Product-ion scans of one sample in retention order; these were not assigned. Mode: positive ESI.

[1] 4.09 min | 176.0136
m/z:
63.0022,72.9864,78.9968,88.9811,97.0076,106.9918,116.9761,120.0243,125.0027,130.0081,134.9869,143.0131,143.0397,148.0188,152.9978,158.0027,171.0350,176.0142
Abund:
4.2,6.5,23.4,4.8,63.9,100.0,83.9,8.0,85.6,9.5,6.1,4.9,2.6,39.8,7.8,5.1,2.8,7.5

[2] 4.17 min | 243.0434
m/z:
55.0541,81.0698,85.0278,91.0534,95.0842,121.0638,123.1143,136.9524,148.0199,159.9455,166.9591,169.0128,174.9848,184.9688,185.9686,198.9832,207.9856,225.1138
Abund:
6.1,7.7,7.4,7.3,5.7,5.9,5.5,9.1,8.1,6.4,32.9,10.5,7.5,100.0,6.4,7.6,13.6,6.2

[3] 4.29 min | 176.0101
m/z:
63.0018,72.9863,78.9968,88.9815,97.0078,106.9918,116.9759,120.0237,125.0025,130.0072,134.9861,143.0137,146.0304,148.0182,152.9971,158.0021,171.0354,176.0134
Abund:
3.5,6.1,23.0,4.6,61.6,100.0,80.6,9.7,87.7,11.8,3.9,2.9,2.5,40.4,6.3,5.5,2.6,8.0

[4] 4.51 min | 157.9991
m/z:
56.9641,58.0647,72.0801,81.0697,84.9590,85.0633,90.9482,95.0512,97.0076,97.9686,106.9918,108.9575,116.9745,120.0239,125.0022,134.0116,138.9903,154.9883
Abund:
100.0,63.0,18.9,12.8,11.9,14.8,10.8,8.1,15.7,15.0,22.6,11.2,13.9,15.1,21.3,8.8,11.9,9.6

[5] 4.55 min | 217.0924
m/z:
74.0235,78.9972,95.0523,97.0073,106.9921,116.9759,125.0024,130.0070,133.9279,134.9866,144.0803,145.0842,148.0183,152.9967,158.0029,169.0131,176.0130,201.0395
Abund:
6.1,4.3,3.1,9.6,49.4,40.0,43.0,4.1,6.8,4.9,100.0,12.2,13.9,3.7,33.8,24.0,49.1,4.1

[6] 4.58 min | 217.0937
m/z:
74.0241,81.0696,97.0078,106.9918,116.9760,120.0236,125.0021,130.0071,133.9270,143.0136,143.0718,144.0807,145.0847,148.0187,158.0026,169.0134,169.9479,176.0133
Abund:
7.6,3.5,6.1,37.7,37.3,3.6,45.3,4.8,5.6,4.7,3.5,100.0,11.7,15.0,48.1,24.4,4.1,46.0

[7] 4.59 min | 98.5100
m/z:
58.0295,59.0483,69.0341,78.9966,80.9750,82.0652,96.0441,97.0076
Abund:
7.3,7.0,7.2,8.1,5.4,4.1,3.6,100.0

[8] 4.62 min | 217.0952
m/z:
74.0232,75.0442,95.0487,97.0076,106.9916,116.9763,125.0023,133.1008,133.9276,144.0805,145.0832,148.0188,149.0207,158.0025,169.0132,169.9476,176.0131,201.0379
Abund:
6.2,4.3,3.3,5.0,24.9,24.4,40.6,3.9,3.0,100.0,13.3,14.9,3.0,30.2,25.4,3.1,32.4,3.4

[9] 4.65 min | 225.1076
m/z:
97.9684,105.9346,113.9632,128.9503,131.9740,138.9637,141.9586,145.9295,146.9610,156.9744,159.9692,163.9396,166.9584,174.9852,181.9508,184.9691,202.9797,207.9846
Abund:
54.6,13.3,19.3,16.2,27.4,14.6,22.3,12.9,12.3,13.9,26.7,14.7,30.2,24.0,31.2,100.0,11.4,20.3

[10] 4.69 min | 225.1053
m/z:
97.9686,113.9638,128.9500,131.9741,138.9636,141.9583,145.9289,146.9613,154.9892,156.9745,159.9689,163.9400,166.9592,174.9847,181.9505,184.9690,207.9848,225.1089
Abund:
34.8,13.2,10.7,19.2,14.9,23.4,12.7,9.6,10.2,15.8,27.9,12.1,23.6,20.3,23.6,100.0,16.3,10.7

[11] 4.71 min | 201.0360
m/z:
68.9969,81.0697,97.0075,97.9689,106.9920,116.9763,117.9332,125.0025,128.9509,130.0081,134.9869,146.9616,147.1160,148.0187,158.0022,169.0130,170.0167,176.0131
Abund:
4.7,5.4,13.8,6.8,67.8,61.9,4.9,92.7,6.7,4.8,5.2,8.3,9.3,30.3,20.8,100.0,8.3,26.1

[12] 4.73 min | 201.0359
m/z:
78.9968,81.0698,97.0079,106.9917,116.9758,125.0023,128.9505,133.1002,143.0125,146.9618,147.1168,148.0184,152.9973,158.0030,169.0132,170.0159,176.0127,184.9683
Abund:
6.2,4.6,18.3,60.3,54.3,66.4,4.0,4.3,6.7,5.8,5.1,19.4,4.5,22.2,100.0,7.1,25.2,6.2

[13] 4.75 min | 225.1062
m/z:
55.9342,97.9687,113.9635,128.9508,131.9736,138.9631,141.9585,145.9299,146.9611,156.9748,159.9689,163.9403,166.9584,174.9852,181.9507,182.9847,184.9691,207.9847
Abund:
10.5,39.3,12.3,10.8,23.1,16.6,30.3,9.8,12.7,13.5,25.8,9.3,28.2,21.7,30.2,12.3,100.0,18.4

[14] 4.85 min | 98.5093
m/z:
53.0388,55.0592,56.9641,59.0518,60.0439,60.9861,69.0328,71.0480,78.9968,95.0153,97.0079
Abund:
5.5,5.0,12.2,7.6,5.6,5.3,6.3,5.6,20.7,5.5,100.0

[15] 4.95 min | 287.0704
m/z:
93.0693,121.1018,159.1178,168.0830,180.0818,195.0914,196.0761,206.0610,214.0859,223.0863,224.0734,225.0754,241.0974,252.0658,253.0673,255.0457,270.0771,287.0740
Abund:
12.1,16.7,12.9,11.7,24.5,19.3,17.3,15.8,20.2,13.9,46.9,15.0,100.0,52.4,12.0,29.4,18.7,20.3

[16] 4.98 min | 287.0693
m/z:
95.0852,105.0710,175.0983,180.0806,181.0837,182.0603,196.0782,208.0771,214.0865,215.0920,224.0704,225.0722,226.0854,241.0973,242.1013,252.0652,255.0486,270.0768
Abund:
19.4,13.5,9.7,78.6,17.9,11.3,15.2,17.9,22.9,13.0,100.0,19.4,11.0,87.4,18.0,53.1,34.9,20.6

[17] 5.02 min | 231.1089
m/z:
68.9968,74.0235,84.9593,85.0279,97.9684,99.0434,113.0224,115.0385,143.0737,144.0810,157.0129,157.0880,158.0962,159.0998,159.9694,171.0299,181.9514,212.9656
Abund:
3.2,6.9,3.7,4.7,2.9,2.5,5.9,10.2,5.6,8.7,3.0,6.6,100.0,20.3,2.6,5.5,2.5,3.0

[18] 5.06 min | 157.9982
m/z:
56.9645,57.0329,58.0649,69.0697,72.0795,85.0283,91.0555,97.0075,97.0648,106.9926,116.9747,120.0233,123.1168,125.0024,131.0853,141.0713,143.0735,148.0170
Abund:
92.8,10.4,47.4,23.6,8.9,13.5,10.0,37.2,8.6,10.4,17.5,12.0,8.5,24.7,8.5,8.9,100.0,8.8

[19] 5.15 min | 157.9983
m/z:
56.9647,58.0650,83.0866,93.0562,95.0856,97.0077,106.9918,113.0230,116.0011,116.9757,125.0025,130.0661,134.0129,143.0727,144.0776,148.0179,156.0807,156.1743
Abund:
36.7,21.7,5.6,6.4,9.5,11.4,15.0,6.6,5.9,13.6,23.1,7.0,6.7,100.0,10.3,7.0,10.3,9.1

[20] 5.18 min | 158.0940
m/z:
56.9647,57.0697,58.0650,85.0645,93.0575,97.0081,97.9915,106.9929,108.9596,115.0548,125.0027,131.0720,141.0684,142.0762,143.0728,144.0769,156.0803,158.0966
Abund:
17.5,2.8,13.1,5.4,2.9,6.4,3.4,4.0,3.1,4.3,6.4,4.4,4.4,2.8,69.9,6.7,6.5,100.0

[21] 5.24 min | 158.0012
m/z:
56.9646,58.0651,72.0807,81.0692,95.0866,97.0084,97.9914,106.9919,116.0618,116.9753,117.0564,120.0224,125.0025,131.9742,143.0733,144.0753,148.0187,156.0815
Abund:
83.1,44.1,17.1,20.9,17.1,41.1,15.3,20.8,12.3,12.7,16.7,14.2,24.0,14.8,100.0,14.3,13.3,13.6

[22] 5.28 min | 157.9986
m/z:
56.9647,58.0650,67.0538,78.9965,81.0689,83.0852,85.0659,95.0867,97.0072,97.9933,106.9914,116.0694,116.9763,120.0237,123.1179,125.0028,143.0728,148.0187
Abund:
100.0,73.8,11.4,11.2,10.8,11.8,19.3,11.7,39.2,13.5,34.2,11.3,17.8,12.0,9.7,27.2,36.4,20.7

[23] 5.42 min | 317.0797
m/z:
58.0648,69.0333,81.0697,95.0862,107.0855,120.0812,135.0804,161.0599,166.0885,171.0632,197.0440,211.0211,212.0239,260.9772,265.0993,275.1633,276.1673,285.0571
Abund:
7.6,10.0,13.4,7.8,10.0,8.8,9.0,11.0,11.1,7.9,11.0,100.0,8.6,8.4,8.3,11.7,10.2,22.5

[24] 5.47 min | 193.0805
m/z:
58.0647,93.0335,97.0073,106.9911,110.0089,111.9692,113.9638,116.9775,125.0027,128.0197,131.9737,132.0032,135.0432,146.0301,148.0191,151.0350,169.0463,176.0121
Abund:
34.5,20.8,28.1,58.8,65.8,22.3,52.6,40.9,62.6,44.8,59.2,27.4,57.8,100.0,38.3,25.4,30.8,31.2

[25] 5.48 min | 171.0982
m/z:
55.0540,78.9970,81.0697,83.0856,86.0180,88.0135,88.9815,97.0074,120.0237,122.0193,125.0025,128.9503,130.0079,132.0032,146.0296,146.9600,148.0188,150.0138
Abund:
59.1,49.6,64.7,38.4,25.0,33.0,64.0,84.6,57.3,41.5,26.3,50.3,89.9,45.2,14.5,42.8,100.0,56.1

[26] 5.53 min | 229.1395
m/z:
55.9343,93.0695,95.0857,97.9682,105.9344,117.9348,123.9452,128.9505,137.0955,141.9581,145.9299,146.9610,153.9557,159.9690,163.9405,181.9511,186.9561,204.9664
Abund:
56.2,63.4,23.4,27.3,47.8,25.6,31.5,75.5,32.1,31.3,80.4,69.2,24.9,25.6,64.7,100.0,27.4,41.6

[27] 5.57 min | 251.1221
m/z:
56.9652,59.0490,81.0698,91.0553,93.0687,97.0647,98.9839,105.0685,115.0381,121.1018,125.0025,133.0999,143.0340,184.9690,209.1159,210.1145,229.0271,251.1243
Abund:
10.7,72.9,10.2,11.6,13.0,10.5,19.1,10.9,11.2,11.8,11.6,16.7,20.9,26.1,36.9,11.3,14.7,100.0

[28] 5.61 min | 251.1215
m/z:
46.0658,57.0340,59.0487,81.0699,84.9596,98.9848,121.0646,133.1020,137.0941,138.9631,143.0339,161.0961,162.0074,163.0187,184.9687,209.1132,234.9528,251.1247
Abund:
17.8,27.6,99.4,29.2,20.5,24.4,20.5,21.8,16.9,17.0,20.1,17.6,24.8,20.9,38.9,35.7,24.0,100.0

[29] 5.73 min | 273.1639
m/z:
81.0699,91.0546,95.0848,105.0694,107.0840,128.9505,135.1161,135.9460,146.9606,147.1165,149.1339,158.9607,172.1107,176.9712,234.9507,257.9653,271.1506,273.1667
Abund:
2.7,2.8,3.4,3.1,4.3,6.0,3.0,2.4,6.6,5.1,2.4,4.6,2.5,5.3,7.1,2.5,10.7,100.0

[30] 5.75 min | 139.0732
m/z:
55.0537,56.9648,69.0339,69.0700,71.0489,77.0387,81.0335,81.0711,84.9600,91.0539,93.0706,97.0280,98.9844,100.0247,103.0538,111.0806,118.0354,121.0641
Abund:
27.3,46.8,47.3,7.0,17.8,11.3,7.6,16.8,10.2,9.7,8.0,100.0,14.0,12.3,8.1,8.3,23.7,29.1

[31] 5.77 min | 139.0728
m/z:
53.0381,55.0174,55.0542,56.9645,57.0336,67.0532,69.0334,71.0481,79.0547,93.0693,95.0847,97.0281,98.0315,98.9843,103.0544,111.0438,118.0344,121.0642
Abund:
8.0,6.1,7.7,27.0,7.1,8.5,40.5,17.6,7.0,15.1,13.0,100.0,8.6,18.2,8.0,10.7,14.6,13.3

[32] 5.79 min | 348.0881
m/z:
81.0698,84.0806,98.9842,155.0337,161.0967,165.0194,183.0297,193.0123,197.0456,203.0938,211.0242,212.0278,221.0077,222.0105,253.0357,257.0662,271.0433,309.1683
Abund:
7.0,7.8,20.4,8.1,10.2,6.6,16.8,25.3,8.6,9.3,24.7,9.8,100.0,13.1,42.5,13.2,6.9,6.7

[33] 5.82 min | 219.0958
m/z:
85.0291,88.0762,93.0695,97.0077,106.9914,116.9760,125.0028,130.0076,133.1012,136.0456,148.0185,158.0027,159.0625,161.0958,176.0134,179.1066,180.1098,217.1051
Abund:
13.2,14.5,15.2,21.2,81.5,82.8,89.5,11.5,42.9,10.3,52.0,100.0,11.1,24.5,90.3,75.3,11.4,24.7

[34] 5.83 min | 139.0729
m/z:
55.0541,56.9643,57.0332,69.0335,71.0491,77.0377,82.0138,83.0501,84.9598,91.0543,93.0697,97.0283,98.9839,111.0430,111.0799,118.0345,121.0643,126.9689
Abund:
9.8,22.7,5.8,46.0,25.2,4.3,4.0,9.7,4.4,5.9,4.8,100.0,9.0,8.5,6.4,9.1,10.5,3.6

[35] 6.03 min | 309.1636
m/z:
59.0487,67.0541,72.0443,81.0702,95.0848,121.0657,121.1006,131.0847,135.1166,147.1155,152.0576,161.0965,235.1681,267.1218,291.1573,293.0616,307.1527,309.1673
Abund:
6.4,6.4,7.3,7.4,4.9,6.5,7.8,5.6,5.4,6.0,7.0,6.4,11.8,4.8,5.8,5.5,5.0,100.0

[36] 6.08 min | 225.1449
m/z:
69.0696,71.0489,81.0695,97.0646,97.9684,99.0442,109.0642,113.9638,131.9744,141.9585,146.9614,156.9750,159.9687,166.9587,174.9854,181.9511,184.9691,207.9856
Abund:
16.1,22.0,16.8,22.5,45.7,19.3,13.8,13.7,32.9,32.3,15.7,16.1,26.0,40.5,26.1,24.2,100.0,18.7

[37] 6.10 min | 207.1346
m/z:
79.0538,81.0696,83.0492,84.9595,91.0544,93.0699,105.0696,107.0857,120.9799,121.1010,125.9859,138.9908,149.0961,156.9747,162.0078,166.9596,174.9856,184.9697
Abund:
18.5,45.7,19.7,100.0,32.2,22.0,35.4,20.6,21.2,30.6,26.6,37.8,29.2,35.1,31.8,24.5,37.2,49.6

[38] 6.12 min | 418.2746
m/z:
71.0491,71.0856,81.0701,85.0286,86.0972,95.0856,100.1119,119.0861,127.0341,144.1022,159.1152,162.1114,170.0966,236.1486,237.1523,349.0233,377.0986,418.2800
Abund:
0.7,0.8,0.8,0.6,1.2,1.1,2.8,1.3,0.8,1.5,0.8,1.1,0.9,9.1,1.4,0.6,1.1,100.0

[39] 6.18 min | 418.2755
m/z:
67.0545,81.0696,83.0498,95.0849,97.0643,100.1124,100.1187,137.0965,144.1019,170.0984,184.0731,203.1782,236.1488,264.0284,265.0293,379.1070,416.2664,418.2802
Abund:
1.3,2.5,1.4,2.0,2.5,1.3,1.4,2.0,4.2,1.4,1.9,1.4,11.9,2.3,1.6,1.4,1.3,100.0

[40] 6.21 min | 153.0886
m/z:
55.0540,77.9983,78.9987,79.9971,83.0486,87.0040,88.0046,89.0022,96.0095,97.0097,98.0071,106.0149,110.0199,111.0201,111.0440,113.9637,115.9639,131.9746
Abund:
100.0,25.8,22.1,19.0,26.1,55.8,50.6,19.1,73.1,50.1,26.9,41.0,45.8,41.7,85.9,37.7,19.2,28.3

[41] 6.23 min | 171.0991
m/z:
55.0542,57.0329,78.9970,83.0492,86.0180,88.9812,97.0076,111.0438,120.0232,122.0183,125.0024,128.9500,130.0074,132.0034,146.9615,148.0182,150.0145,153.0904
Abund:
34.7,15.3,14.9,16.8,11.3,17.1,45.8,100.0,20.5,17.3,12.8,14.8,27.5,19.0,17.2,40.0,14.3,12.3

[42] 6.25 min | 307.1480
m/z:
59.0489,69.0698,71.0493,79.0533,81.0695,111.0436,115.0365,119.0849,121.1006,123.1158,147.1179,153.0896,197.0746,215.0520,265.1400,267.1220,305.1551,307.1516
Abund:
15.5,6.7,5.0,5.0,6.0,5.2,5.9,4.9,6.2,5.8,6.7,7.2,6.7,5.8,6.1,6.7,4.6,100.0

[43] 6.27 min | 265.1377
m/z:
69.0695,79.0537,81.0698,91.0543,95.0504,95.0861,105.0701,107.0858,109.1008,133.1003,145.1010,166.9581,184.9688,202.9791,207.9875,209.0780,249.1097,265.1405
Abund:
19.2,25.2,19.7,23.7,19.7,21.9,46.7,25.6,26.0,18.0,20.0,17.0,100.0,16.6,20.4,52.8,23.8,42.3

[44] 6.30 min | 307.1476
m/z:
57.0692,59.0499,69.0696,79.0541,81.0697,93.0699,109.0640,109.1010,115.0377,133.1011,135.1164,145.1013,149.0955,184.8858,201.1273,265.1385,267.1206,307.1522
Abund:
3.5,3.8,3.2,2.4,4.8,2.7,2.5,10.1,4.2,2.8,2.5,3.5,2.3,2.4,2.3,2.7,2.4,100.0

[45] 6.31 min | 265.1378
m/z:
59.0492,81.0708,93.0703,95.0854,105.0700,107.0852,109.1015,119.0849,121.1010,130.0669,145.1006,147.1155,166.9589,184.9695,207.9859,209.0779,249.1104,265.1407
Abund:
14.2,20.9,21.1,19.5,36.1,16.0,20.3,21.6,19.0,13.8,15.0,15.6,22.6,100.0,47.8,24.1,35.6,24.5

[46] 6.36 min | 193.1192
m/z:
71.0487,81.0708,91.0543,105.0694,106.9918,107.0848,110.0086,113.9641,118.0339,125.0024,128.0192,131.9740,133.1012,135.0435,135.1169,146.0299,148.0202,169.0453
Abund:
25.3,38.2,29.3,72.2,28.4,33.8,78.6,43.2,36.3,41.6,86.9,48.2,57.3,58.7,29.7,100.0,32.0,33.5

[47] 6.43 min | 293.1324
m/z:
81.0700,91.0543,93.0700,105.0552,105.0688,117.0694,121.0647,145.1010,147.1185,148.1119,159.1177,201.1642,202.1454,203.1542,217.1590,219.1726,291.1601,293.1352
Abund:
36.1,50.1,12.5,12.9,12.7,24.4,28.5,13.0,13.3,61.5,22.6,15.3,14.8,27.0,14.0,13.5,14.6,100.0

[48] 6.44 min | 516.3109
m/z:
81.0698,151.0736,184.0708,211.1337,215.0556,236.1532,261.1119,279.1206,281.1732,293.1372,295.1497,334.1844,402.2862,496.2926,498.3109,514.2994,514.3219,516.3162
Abund:
1.8,1.8,2.3,2.0,2.1,2.4,2.1,3.0,1.8,7.7,2.1,2.8,5.6,1.7,3.4,5.3,1.9,100.0

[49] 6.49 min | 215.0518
m/z:
69.0700,81.0696,84.9598,93.0707,95.0862,106.9919,109.1012,116.9764,125.0025,131.9294,148.0183,158.0029,167.9508,176.0136,179.1064,183.0291,184.0320,199.0294
Abund:
10.7,8.7,8.1,5.7,5.2,43.4,16.8,31.3,41.9,10.7,13.1,42.6,8.1,42.5,7.0,100.0,7.7,7.1

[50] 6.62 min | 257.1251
m/z:
81.0691,164.0697,184.1117,197.0837,200.0938,201.1017,201.1382,212.1067,213.0668,214.1103,227.0823,228.0891,229.0961,229.1331,230.1362,241.0963,242.1052,257.1285
Abund:
18.5,23.9,22.8,26.2,31.6,22.8,27.2,34.0,16.1,39.1,20.9,42.7,24.6,100.0,23.1,27.0,73.4,37.1

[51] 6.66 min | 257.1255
m/z:
81.0696,85.0297,91.0544,93.0705,133.1010,145.1010,147.1164,164.0695,200.0961,201.1392,212.1071,213.0650,214.1102,228.0884,229.0952,229.1330,241.0959,242.1049
Abund:
39.2,34.2,23.0,31.6,24.5,22.8,21.6,25.7,38.3,23.7,25.5,23.6,27.1,39.7,23.6,100.0,23.0,90.0

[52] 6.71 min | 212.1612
m/z:
55.0543,67.0540,69.0701,79.0534,81.0697,83.0856,84.9595,91.0547,95.0862,107.0860,109.0649,109.1010,110.0679,131.9308,133.1016,158.0770,166.1589,167.9508
Abund:
64.1,42.2,100.0,35.9,79.1,97.3,53.7,37.5,41.0,49.8,43.6,37.6,40.4,51.3,40.1,35.3,39.1,44.5

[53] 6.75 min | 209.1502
m/z:
69.0698,81.0696,84.9596,93.0697,95.0854,107.0855,109.0649,109.1006,123.0803,128.9499,131.0853,133.1000,135.0801,138.9915,149.0972,166.0860,167.0892,184.9691
Abund:
18.5,17.5,61.2,16.6,17.8,29.7,100.0,16.9,22.4,15.5,20.0,18.5,30.5,39.2,18.1,82.3,18.7,27.0

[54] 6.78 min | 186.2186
m/z:
46.0652,57.0703,60.9579,69.0694,71.0491,71.0849,81.0701,84.9598,91.0541,93.0706,95.0852,105.0694,109.1007,131.0862,138.9911,143.0861,162.0079,186.2219
Abund:
14.1,8.9,4.1,3.9,3.8,5.7,7.9,15.5,6.3,3.6,5.8,4.0,3.4,3.7,6.2,4.0,3.6,100.0

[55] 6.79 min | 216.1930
m/z:
55.0541,69.0696,79.0533,81.0699,83.0859,95.0855,97.0077,97.1019,106.9919,116.9761,121.1007,125.0020,133.1008,145.1004,148.0184,158.0027,159.1176,176.0137
Abund:
24.2,37.5,21.8,33.7,49.7,34.2,24.5,22.7,91.7,72.4,19.3,100.0,17.8,18.9,42.8,94.1,37.6,95.2

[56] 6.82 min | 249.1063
m/z:
71.0488,81.0700,91.0548,93.0701,95.0848,105.0700,107.0845,109.1009,119.0855,131.0845,133.1013,137.0953,145.1008,147.1166,159.1164,161.1303,184.9690,249.1094
Abund:
10.2,11.4,12.9,12.7,9.5,12.1,10.5,9.9,15.1,14.4,8.8,9.3,14.7,12.5,11.1,11.9,13.8,100.0

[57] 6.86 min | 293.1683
m/z:
71.0483,81.0696,95.0864,107.0865,109.1010,121.1012,133.1012,135.1176,147.1169,157.0499,159.1181,165.0910,175.1124,203.1808,251.1256,251.1613,252.1286,293.1720
Abund:
4.7,16.9,5.8,10.0,8.8,7.8,5.5,7.1,12.3,12.2,7.4,4.7,5.5,10.1,10.1,17.8,4.8,100.0

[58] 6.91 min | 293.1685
m/z:
81.0699,83.0854,93.0694,95.0853,105.0710,107.0850,109.0648,119.0852,121.0640,121.1007,131.0853,133.1026,145.1009,157.0490,201.1619,251.1249,251.1622,293.1726
Abund:
9.7,3.6,3.3,3.6,3.6,5.4,4.2,3.5,3.7,5.1,3.5,4.5,4.0,12.6,3.5,11.0,20.0,100.0

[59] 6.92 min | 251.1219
m/z:
71.0490,81.0699,93.0702,95.0858,105.0696,107.0860,109.1015,119.0850,121.1009,127.1112,133.1005,135.1177,145.1011,147.1172,159.1168,161.1323,179.1428,251.1255
Abund:
15.1,37.1,14.9,19.1,37.9,15.4,11.7,28.3,11.7,15.0,18.3,17.7,11.3,11.4,12.9,100.0,14.4,77.7

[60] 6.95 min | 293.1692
m/z:
67.0539,81.0698,91.0538,93.0696,95.0852,105.0686,107.0854,109.1009,119.0856,121.1009,133.1003,149.0965,157.0499,166.9956,235.1687,251.1618,291.1562,293.1722
Abund:
3.8,7.2,3.8,4.6,5.7,4.0,7.7,7.4,5.0,8.1,4.5,3.9,11.6,5.2,5.6,5.0,4.4,100.0

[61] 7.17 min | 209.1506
m/z:
67.0538,71.0487,81.0702,84.9595,91.0545,93.0694,95.0855,99.0443,105.0693,107.0853,120.9809,123.0804,133.1012,135.0822,138.9916,147.1168,151.1109,184.9696
Abund:
11.5,31.3,22.4,64.4,21.3,23.9,31.9,14.8,13.1,36.8,17.3,100.0,24.5,11.7,18.6,22.7,22.5,18.1

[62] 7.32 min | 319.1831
m/z:
69.0695,79.0544,81.0698,85.0645,91.0541,93.0701,95.0859,105.0696,107.0853,119.0851,123.1165,133.1001,159.1166,183.1762,276.1652,277.1774,278.1794,319.1875
Abund:
15.5,14.7,40.5,23.7,29.2,20.2,18.1,22.1,21.5,15.6,18.0,20.5,30.4,16.3,24.5,100.0,17.6,94.7

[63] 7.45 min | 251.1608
m/z:
69.0699,71.0492,81.0698,93.0697,95.0857,105.0703,107.0853,109.1009,119.0855,121.1013,127.1112,133.1012,137.0962,145.1012,147.0801,147.1170,163.1109,233.1541
Abund:
28.0,86.8,32.7,25.7,27.5,36.4,23.7,31.7,59.5,33.0,100.0,31.1,37.5,61.5,25.2,24.5,40.4,32.1

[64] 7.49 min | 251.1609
m/z:
69.0697,71.0492,81.0696,93.0701,95.0859,105.0701,107.0853,109.1011,119.0857,121.0649,121.1016,127.1116,133.1014,137.0960,145.1015,147.1169,163.1118,233.1533
Abund:
23.9,100.0,31.5,31.2,34.1,39.4,24.8,32.7,53.9,23.3,26.0,87.4,24.9,33.2,59.8,23.1,33.0,38.7

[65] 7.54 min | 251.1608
m/z:
67.0540,69.0696,71.0492,81.0698,93.0698,95.0852,105.0695,107.0848,109.1010,119.0852,121.0649,121.1006,127.1118,133.1010,137.0959,145.1013,147.1168,175.1482
Abund:
55.5,60.6,65.3,93.9,86.4,90.9,69.1,64.1,75.9,100.0,58.7,73.4,48.8,91.8,68.9,92.6,52.4,61.3

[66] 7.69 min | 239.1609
m/z:
69.0697,81.0698,91.0541,93.0699,95.0857,105.0698,107.0854,109.1010,119.0854,133.1011,135.1166,145.1012,159.1169,161.1322,175.1480,193.1584,203.1429,221.1532
Abund:
71.2,100.0,36.0,86.7,67.3,82.1,82.3,39.4,75.7,50.1,38.9,46.0,48.7,62.5,72.3,37.0,45.7,39.1

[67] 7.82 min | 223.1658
m/z:
55.0539,69.0698,79.0542,81.0700,83.0491,93.0699,95.0857,97.0649,105.0697,107.0856,109.1017,119.0854,121.1012,123.0805,147.1163,148.0553,157.0608,181.1215
Abund:
26.9,28.0,35.1,71.5,90.7,38.6,49.8,29.1,24.9,40.3,23.8,35.7,30.9,35.6,25.1,39.1,100.0,28.8

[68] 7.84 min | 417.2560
m/z:
69.0699,81.0699,93.0700,95.0856,107.0859,109.1013,121.1010,133.1014,135.1166,147.1163,149.1324,161.1315,203.1792,267.1568,271.2432,359.2196,401.2657,417.2616
Abund:
1.6,5.1,3.2,3.4,2.5,3.2,3.4,1.9,3.3,2.1,5.6,1.6,5.1,1.6,1.8,2.6,4.0,100.0

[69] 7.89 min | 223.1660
m/z:
55.0542,69.0696,79.0542,81.0697,83.0491,93.0701,95.0857,97.0643,105.0699,107.0854,109.1015,119.0853,121.1010,123.0804,147.1165,148.0558,149.0233,157.0611
Abund:
24.9,34.3,25.7,53.0,77.5,35.1,37.0,20.3,22.7,25.0,17.6,29.0,22.1,26.1,19.4,29.2,100.0,76.2

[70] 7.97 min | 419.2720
m/z:
45.0335,81.0704,93.0700,95.0859,109.1015,133.1010,147.1177,149.1319,251.1624,265.1411,279.1564,280.1603,401.2650,417.2614,419.2767
Abund:
0.5,1.5,0.6,0.9,0.9,0.7,0.9,0.5,2.8,0.6,5.1,0.6,1.0,8.6,100.0

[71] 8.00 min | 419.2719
m/z:
81.0698,95.0862,107.0846,109.1016,145.1018,251.1618,279.1573,280.1611,401.2671,417.2618,419.2776
Abund:
1.1,0.5,0.5,1.0,0.5,1.9,3.5,0.5,0.5,7.7,100.0

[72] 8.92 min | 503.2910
m/z:
81.0699,383.2552,384.2590,385.2612,443.2764,444.2800,445.2834,503.2975
Abund:
2.1,70.8,18.0,2.4,100.0,30.2,4.7,68.9

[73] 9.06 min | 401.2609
m/z:
67.0540,69.0697,81.0700,93.0699,95.0859,105.0693,107.0860,109.1009,119.0846,121.1015,123.1164,135.1163,147.1159,161.1327,201.1625,215.1790,340.3571,401.2660
Abund:
0.8,2.2,3.8,0.8,1.8,0.6,0.7,1.7,0.9,0.9,0.7,1.4,0.7,0.8,0.7,0.7,0.7,100.0

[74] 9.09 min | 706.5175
m/z:
184.0730,402.2848,522.3787,702.4931,703.4972,704.5093,706.5255
Abund:
2.1,1.0,0.6,1.1,3.9,11.8,100.0

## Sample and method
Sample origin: Taonia atomaria
Acquired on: LCMS q-TOF
Preparation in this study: Thallus parts dipped 5 s in MeOH, dried under N2, redissolved in MeOH; UHPLC Kinetex Phenyl-Hexyl column, Bruker QToF Impact II, positive ESI.
Sample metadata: extract: methanol surface dip (5 s); material: thallus surface
Dataset: Taonia atomaria intrathallE project LCMS pos
MassIVE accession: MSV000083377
